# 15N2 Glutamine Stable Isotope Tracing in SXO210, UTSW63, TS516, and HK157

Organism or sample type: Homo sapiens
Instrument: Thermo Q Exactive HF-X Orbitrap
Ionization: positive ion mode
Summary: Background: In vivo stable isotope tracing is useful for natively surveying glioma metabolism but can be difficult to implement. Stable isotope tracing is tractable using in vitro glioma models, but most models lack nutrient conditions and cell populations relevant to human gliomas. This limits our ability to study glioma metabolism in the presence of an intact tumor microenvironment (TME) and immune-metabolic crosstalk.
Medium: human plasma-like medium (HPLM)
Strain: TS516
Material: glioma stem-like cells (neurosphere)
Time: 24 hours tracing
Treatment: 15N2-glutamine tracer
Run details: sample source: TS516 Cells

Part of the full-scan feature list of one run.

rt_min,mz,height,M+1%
8.82,760.581,5.5e4,-
8.82,574.021,4.8e4,-
8.82,515.081,4.8e4,-
8.82,417.047,4.6e4,-
8.82,310.090,4.0e4,-
8.82,347.049,3.1e4,-
8.82,213.123,3.1e4,-
8.82,239.063,2.6e4,-
8.84,134.044,2.1e5,-
8.84,539.122,1.8e5,12
8.84,177.052,1.6e5,-
8.84,251.966,1.4e5,-
8.84,158.044,1.3e5,-
8.84,257.974,1.2e5,-
8.84,276.154,1.1e5,-
8.84,242.000,1.0e5,-
8.84,561.103,9.1e4,-
8.84,135.041,8.9e4,-
8.84,252.963,8.7e4,-
8.84,224.841,7.2e4,-
8.84,232.140,6.1e4,-
8.84,373.084,3.1e4,-
8.84,242.997,3.0e4,-
8.84,207.159,2.8e4,-
8.84,322.077,2.5e4,-
8.86,369.006,1.6e5,-
8.86,362.997,1.3e5,-
8.86,176.091,9.2e4,-
8.86,258.971,5.2e4,-
8.86,146.081,4.7e4,-
8.86,290.268,4.5e4,-
8.86,125.107,4.3e4,-
8.86,193.133,3.0e4,-
8.88,246.053,3.1e5,-
8.88,212.042,1.5e5,-
8.88,384.980,1.3e5,-
8.88,304.160,1.2e5,-
8.88,403.130,1.1e5,-
8.88,262.139,1.1e5,-
8.88,89.018,1.1e5,-
